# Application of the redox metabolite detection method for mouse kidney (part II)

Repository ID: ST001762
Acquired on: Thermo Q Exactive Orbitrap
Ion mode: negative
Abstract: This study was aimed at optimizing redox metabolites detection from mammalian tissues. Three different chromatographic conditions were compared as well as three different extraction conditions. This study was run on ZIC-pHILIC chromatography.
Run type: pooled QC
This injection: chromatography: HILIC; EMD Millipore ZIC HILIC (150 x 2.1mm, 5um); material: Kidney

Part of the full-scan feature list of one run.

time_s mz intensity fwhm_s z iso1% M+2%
1080 410.837 5.5e4 15 - - -
1082 316.882 5.1e4 4 - - -
1083 185.118 5.8e4 48 - - -
1083 107.050 5.2e4 84 - - -
1085 172.970 4.4e5 210 - - -
1085 388.854 6.2e4 7 - - -
1088 232.937 5.5e4 9 - - -
1089 90.971 4.8e5 69 - - -
1089 251.947 7.4e4 75 - - -
1089 223.134 5.1e4 5 - - -
1089 115.004 5.0e4 19 - - -
1091 84.009 5.6e5 7 - - -
1091 172.142 5.2e4 40 - - -
1092 372.877 4.9e4 6 - - -
1094 315.885 5.6e4 30 - - -
1097 392.864 9.5e4 4 - - -
1098 84.009 4.5e5 10 - - -
1103 114.020 4.9e4 12 - - -
1107 105.056 5.2e4 10 - - -
1109 117.929 5.7e5 18 - - -
1112 121.029 5.5e5 25 - - -
1112 84.009 5.5e5 21 - - -
1112 109.041 5.8e4 13 - - -
1112 221.182 4.9e4 6 - - -
1113 154.947 8.0e4 61 - - -
1115 254.919 4.1e5 183 - - -
1115 194.952 2.5e5 157 - - -
1115 115.004 5.4e4 49 - - -
1116 184.961 4.9e4 66 - - -
1118 89.024 3.7e5 151 - - -
1118 103.040 5.5e4 79 - - -
1118 137.036 5.4e4 163 - - -
1119 169.123 4.6e4 63 - - -
1121 252.944 6.3e4 15 - - -
1121 159.066 5.7e4 18 - - -
1124 140.978 3.5e5 404 - - -
1124 191.020 4.9e4 40 - - -
1125 154.972 5.0e4 82 - - -
1125 323.874 4.9e4 9 - - -
1127 84.009 5.0e5 12 - - -
1127 460.843 6.4e4 52 - - -
1128 354.879 2.1e5 170 - - -
1128 299.888 5.9e4 4 - - -
1130 169.087 7.8e4 81 - - -
1131 262.907 2.3e5 95 - - -
1131 336.868 1.1e5 19 - - -
1131 223.134 4.6e4 13 - - -
1136 436.827 5.2e4 11 - - -
1136 279.233 5.0e4 5 - - -
1139 376.861 1.9e5 82 - - -
1139 294.912 1.6e5 48 - - -
1140 183.103 6.3e4 10 - - -
1140 88.040 5.1e4 34 - - -
1143 276.901 1.2e5 51 - - -
1143 125.061 5.0e4 16 - - -
1145 107.050 4.9e4 13 - - -
1146 288.887 6.2e4 18 - - -
1146 299.888 5.4e4 4 - - -
1149 306.897 6.0e4 33 - - -
1151 342.873 5.6e4 21 - - -
1151 199.098 5.1e4 48 - - -
1152 244.906 1.5e5 52 - - -
1154 482.825 8.1e4 10 - - -
1154 107.050 4.8e4 22 - - -
1155 146.966 2.1e5 45 - - -
1155 286.922 8.2e4 18 - - -
1156 382.866 8.3e4 19 - - -
1157 234.945 1.4e5 51 - - -
1157 449.833 5.2e4 7 - - -
1157 224.916 4.8e4 6 - - -
1157 234.158 4.8e4 7 - - -
1158 300.917 1.1e5 24 - - -
1158 355.879 9.3e4 16 - - -
1158 99.045 7.2e4 21 - - -
1158 103.040 6.9e4 16 - - -
1158 169.087 6.9e4 12 - - -
1158 368.871 5.8e4 18 - - -
1160 323.874 5.3e4 5 - - -
1160 312.902 4.9e4 18 - - -
1161 328.879 2.1e5 54 - - -
1161 388.865 1.0e5 12 - - -
1161 371.871 9.2e4 7 - - -
1161 441.846 7.7e4 13 - - -
1161 591.788 4.7e4 6 - - -
1162 434.843 1.4e5 50 - - -
1163 394.851 1.6e5 29 1 15 -
1163 500.815 9.4e4 18 - - -
1163 135.045 8.4e4 85 - - -
1163 418.866 8.0e4 27 - - -
1163 318.888 7.4e4 10 - - -
1163 448.837 7.0e4 18 - - -
1163 122.033 5.4e4 69 - - -
1163 159.066 5.1e4 13 - - -
1163 178.095 4.8e4 13 - - -
1164 266.929 2.3e5 54 - - -
1164 98.025 7.1e4 103 - - -
1164 169.087 6.3e4 10 - - -
1166 352.894 9.8e4 36 - - -
1166 281.248 8.7e4 7 - - -
1167 291.895 2.4e5 42 - - -
1167 406.881 7.3e4 23 - - -
1167 116.080 6.1e4 7 - - -
1167 383.879 5.6e4 4 - - -
1167 416.865 5.4e4 4 - - -
1167 840.705 5.3e4 19 - - -
1167 594.793 5.3e4 10 - - -
1167 187.098 4.7e4 30 - - -
1167 924.677 4.7e4 6 - - -
1169 311.891 1.8e5 42 1 2 -
1169 338.885 1.2e5 19 - - -
1169 335.882 8.0e4 12 - - -
1169 514.825 7.2e4 4 - - -
1169 200.174 6.5e4 24 - - -
1169 161.009 6.1e4 16 - - -
1169 442.853 5.6e4 7 - - -
1169 213.143 5.5e4 16 - - -
1170 99.009 5.8e4 97 - - -
1170 199.097 5.6e4 12 - - -
1170 330.896 5.4e4 9 - - -
1170 250.920 5.4e4 14 - - -
1170 114.020 5.0e4 12 - - -
1170 436.860 5.0e4 22 - - -
1170 547.809 4.9e4 10 - - -
1170 461.841 4.8e4 7 - - -
1170 600.797 4.6e4 4 - - -
1171 384.876 9.6e4 13 - - -
1172 306.922 1.8e5 45 - - -
1172 295.907 8.2e4 36 - - -
1172 444.849 7.1e4 13 - - -
1172 246.942 6.4e4 13 - - -
1173 303.902 1.2e5 9 - - -
1173 272.921 9.2e4 4 - - -
1173 844.727 7.2e4 6 - - -
1173 340.909 6.5e4 21 - - -
1173 544.829 6.0e4 4 - - -
1173 624.778 5.6e4 4 - - -
1173 583.799 5.5e4 4 - - -
1173 636.783 5.5e4 9 - - -
1173 185.118 4.8e4 6 - - -
1175 548.815 6.9e4 13 1 32 59
1175 402.872 6.5e4 36 - - -
1175 127.040 6.4e4 16 - - -
1175 178.975 5.8e4 12 - - -
1175 113.024 5.8e4 109 - - -
1175 111.045 5.5e4 10 - - -
1175 122.025 5.4e4 48 - - -
1175 102.056 5.4e4 30 - - -
1175 320.903 5.1e4 4 - - -
1176 336.888 1.2e5 31 - - -
1176 230.936 6.7e4 19 - - -
1176 410.368 5.8e4 4 2 40 -
1176 336.900 5.6e4 31 - - -
1176 647.773 4.7e4 10 - - -
1178 417.855 2.0e5 22 - - -
1178 419.867 1.1e5 30 - - -
1178 350.892 9.0e4 6 - - -
1178 366.885 8.0e4 7 - - -
1178 383.878 7.2e4 6 - - -
1178 654.785 7.1e4 10 - - -
1178 416.863 5.9e4 3 - - -
1178 494.828 5.2e4 4 - - -
1178 686.280 5.2e4 18 - - -
1178 560.317 4.6e4 21 - - -
1179 606.780 6.0e4 10 - - -
1179 568.814 5.2e4 28 - - -
1179 771.748 1.4e5 25 - - -
1179 368.384 1.3e5 18 - - -
1179 386.881 1.2e5 18 - - -
1179 897.708 1.1e5 18 - - -
1179 576.803 1.1e5 27 - - -
1179 453.850 1.1e5 19 - - -
1179 470.838 9.6e4 25 - - -
1179 391.867 7.9e4 27 2 39 -
1179 439.863 7.4e4 24 - - -
1179 540.818 6.4e4 4 - - -
1179 616.786 5.2e4 6 - - -
1181 738.760 1.6e5 25 - - -
1181 356.885 1.4e5 19 - - -
1181 478.858 1.3e5 36 - - -
1181 970.686 9.7e4 19 - - -
1181 601.800 8.4e4 6 - - -
1181 477.834 7.7e4 21 - - -
1181 272.921 7.4e4 5 - - -
1181 715.755 5.9e4 9 - - -
1181 555.812 5.2e4 7 - - -
1181 75.045 5.1e4 27 - - -
1182 558.819 5.9e4 18 - - -
1182 579.811 2.8e5 10 - - -
1182 685.778 2.3e5 24 - - -
1182 200.957 2.2e5 66 - - -
1182 791.744 1.2e5 16 - - -
1182 348.387 1.1e5 29 - - -
1182 523.819 9.2e4 39 - - -
1182 526.828 9.0e4 21 - - -
1182 908.709 8.6e4 21 - - -
1182 462.849 7.4e4 9 - - -
1182 102.990 6.2e4 45 - - -
1182 566.806 6.1e4 9 - - -
1182 666.282 5.9e4 19 - - -
1182 578.816 5.5e4 28 - - -
1182 574.794 5.1e4 4 - - -
1182 442.865 5.0e4 12 - - -
1183 665.780 2.6e5 26 - - -
1183 314.900 1.0e5 18 - - -
1183 424.853 8.3e4 19 - - -
1183 877.711 7.9e4 22 - - -
1183 488.827 6.7e4 7 - - -
1183 383.879 6.2e4 4 - - -
1183 580.313 6.0e4 7 - - -
1183 472.852 6.0e4 28 - - -
1183 115.004 5.9e4 16 - - -
1183 608.793 5.4e4 6 - - -
1183 137.024 5.0e4 10 - - -
1183 160.965 4.7e4 6 - - -
1185 397.860 1.9e5 39 - - -
1185 121.029 5.8e5 52 - - -
1185 844.727 1.5e5 18 - - -
1185 556.807 1.3e5 27 - - -
1185 438.865 1.1e5 34 - - -
1185 495.834 1.0e5 11 - - -
1185 452.852 1.0e5 4 - - -
1185 629.786 9.6e4 25 - - -
1185 399.871 8.1e4 6 - - -
1185 258.909 8.0e4 4 - - -
1185 169.123 5.8e4 40 - - -
1185 613.300 5.8e4 18 - - -
1185 131.071 5.6e4 61 - - -
1185 374.873 5.3e4 6 - - -
1185 456.856 5.2e4 16 - - -
1185 295.405 5.2e4 10 - - -
1185 518.850 4.6e4 18 - - -
1186 930.693 3.5e5 28 - - -
1186 559.815 3.1e5 27 - - -
1186 632.795 2.9e5 21 1 12 -
1186 401.370 1.4e5 12 - - -
1186 96.988 1.4e5 37 - - -
1186 484.850 1.1e5 33 - - -
1186 250.145 9.2e4 9 - - -
1186 662.772 7.8e4 23 - - -
1186 530.816 7.6e4 19 - - -
1186 469.845 7.5e4 4 - - -
1186 864.722 6.1e4 13 - - -
1186 591.804 5.4e4 4 - - -
1186 111.045 5.3e4 6 - - -
1186 100.982 5.3e4 6 - - -
1186 646.787 5.1e4 25 - - -
1186 296.908 4.9e4 22 - - -
1186 109.041 4.9e4 13 - - -
1186 664.783 4.8e4 15 - - -
1186 580.814 4.8e4 18 - - -
1188 166.957 5.1e5 34 - - -
1188 546.824 4.8e5 31 - - -
1188 450.842 1.8e5 15 - - -
1188 134.986 1.4e5 81 - - -
1188 101.981 1.2e5 52 - - -
1188 652.791 1.2e5 21 - - -
1188 368.884 9.6e4 18 - - -
1188 389.870 9.3e4 12 - - -
1188 950.690 9.0e4 4 - - -
1188 682.770 7.9e4 22 2 43 -
1188 894.699 7.5e4 7 - - -
1188 331.894 5.8e4 18 - - -
1188 758.758 5.7e4 24 - - -
1188 567.802 5.6e4 18 - - -
1188 403.875 5.5e4 9 - - -
1189 718.764 3.6e5 27 - - -
1189 505.834 1.1e5 12 - - -
1189 609.790 9.5e4 12 1 22 -
1189 515.830 7.5e4 10 - - -
1189 696.773 6.1e4 4 - - -
1189 644.788 4.7e4 7 - - -
1189 244.875 4.7e4 4 - - -
1191 120.972 4.6e5 109 - - -
1191 96.977 1.5e5 94 - - -
1191 409.867 1.2e5 16 - - -
1191 350.892 7.7e4 7 - - -
1191 538.821 7.0e4 15 - - -
1191 852.716 5.7e4 7 - - -
1191 370.889 4.8e4 4 - - -
1191 123.971 4.7e4 10 - - -
1192 344.877 2.3e5 9 - - -
1192 372.894 2.0e5 42 - - -
1192 333.898 1.2e5 21 - - -
1192 229.935 9.8e4 19 - - -
1192 101.989 8.6e4 36 - - -
1192 246.942 7.6e4 6 - - -
1192 137.036 5.3e4 12 - - -
1192 689.766 4.9e4 9 - - -
1194 640.781 9.3e4 12 - - -
1194 161.009 4.9e4 6 - - -
1194 331.000 4.8e4 12 - - -
1195 503.823 1.0e5 33 - - -
1195 587.798 8.4e4 10 - - -
1195 373.885 7.0e4 12 - - -
1195 620.785 6.7e4 21 - - -
1195 250.920 6.4e4 6 - - -
1195 693.765 6.3e4 15 - - -
1195 832.715 5.5e4 6 - - -
1195 715.755 4.8e4 6 - - -
1195 187.098 4.8e4 10 - - -
1197 121.029 5.7e5 22 - - -
1197 364.873 2.3e5 16 - - -
1197 412.886 9.8e4 36 - - -
1197 734.737 9.4e4 9 - - -
1197 318.888 6.3e4 9 - - -
1197 335.882 6.2e4 3 - - -
1197 946.669 6.0e4 9 - - -
1197 234.158 5.6e4 4 - - -
1198 375.869 2.2e5 11 - - -
1198 408.855 2.2e5 19 - - -
1198 673.769 7.2e4 15 - - -
1198 648.769 5.1e4 7 - - -
1198 448.837 4.7e4 7 - - -
1200 355.872 2.2e5 9 2 25 -
1200 522.806 2.1e5 12 - - -
1200 628.772 2.1e5 10 - - -
1200 562.800 1.5e5 12 - - -
1200 840.705 1.1e5 15 - - -
1200 405.846 7.8e4 3 1 29 28
1200 511.811 6.2e4 4 - - -
1200 461.838 5.1e4 10 - - -
1200 409.357 4.7e4 4 - - -
1201 372.860 6.5e4 10 - - -
1201 220.147 5.0e4 16 - - -
1201 299.882 4.9e4 6 - - -
1201 531.806 4.8e4 7 - - -
1201 485.822 4.7e4 7 - - -
1203 456.834 3.0e5 13 - - -
1203 352.865 8.6e4 7 - - -
1203 383.856 7.5e4 9 - - -
1203 458.830 6.1e4 4 - - -
1203 856.677 5.6e4 6 - - -
1203 494.831 4.9e4 9 - - -
1204 416.842 5.7e5 13 1 9 7
1204 350.870 5.6e5 13 - - -
1204 363.859 1.2e5 9 1 16 -
1204 388.867 7.7e4 9 - - -
1204 516.788 4.9e4 6 - - -
1204 382.865 4.9e4 13 - - -
1204 425.842 4.8e4 9 - - -
1206 644.746 9.1e4 7 - - -
1206 578.773 8.5e4 9 - - -
1206 472.808 1.5e5 10 - - -
1206 424.829 8.7e4 7 - - -
1206 254.919 8.0e4 15 - - -
1206 474.805 4.9e4 6 - - -
1207 432.816 3.7e5 12 1 6 12
1207 538.780 1.5e5 10 - - -
1207 554.755 1.1e5 10 - - -
1207 250.947 9.8e4 18 - - -
1207 660.720 8.5e4 4 - - -
1207 344.853 8.1e4 13 - - -
1207 410.825 7.1e4 13 - - -
1207 246.904 7.1e4 14 - - -
1207 371.846 5.9e4 4 - - -
1207 450.817 5.6e4 12 - - -
1207 413.833 5.6e4 6 - - -
1207 676.696 5.4e4 9 - - -
1207 360.851 4.7e4 6 - - -
1209 72.970 5.3e5 9 - - -
1209 366.844 4.1e5 12 - - -
1209 222.924 8.3e4 25 - - -
1209 594.748 7.8e4 7 1 30 -
1209 368.842 6.9e4 9 - - -
1209 426.798 6.8e4 12 - - -
1209 316.892 5.3e4 18 - - -
1209 122.025 5.0e4 13 - - -
1209 473.793 4.6e4 3 - - -
1210 262.878 1.3e5 23 - - -
1210 488.782 1.2e5 9 - - -
1210 238.889 1.1e5 18 - - -
1210 206.911 9.7e4 19 - - -
1210 322.896 5.8e4 10 - - -
1210 278.881 5.0e4 9 - - -
1212 326.852 5.4e5 14 1 5 16
1212 448.790 2.7e5 12 1 9 20
1212 282.903 9.9e4 19 - - -
1212 169.087 6.0e4 25 - - -
1212 262.903 4.8e4 7 - - -
1213 382.818 3.1e5 22 1 5 23
1213 570.729 8.7e4 12 - - -
1213 304.870 6.9e4 18 - - -
1215 504.756 8.8e4 12 1 16 29
1215 548.745 4.7e4 2 - - -
1216 107.050 4.8e4 54 - - -
1218 466.762 6.8e4 21 - - -
1219 344.823 1.1e5 34 - - -
1219 586.703 7.5e4 22 - - -
1219 522.727 4.6e4 16 - - -
1221 222.885 2.2e5 48 - - -
1221 464.764 2.1e5 26 1 8 -
1221 520.730 8.7e4 22 - - -
1221 227.071 7.9e4 4 - - -
1222 342.826 5.1e5 48 - - -
1222 400.790 8.4e4 42 - - -
1225 121.029 5.4e5 22 - - -
1225 118.958 4.3e5 16 - - -
1225 398.792 2.9e5 42 1 6 -
1227 580.695 8.9e4 18 - - -
1227 482.736 8.5e4 38 - - -
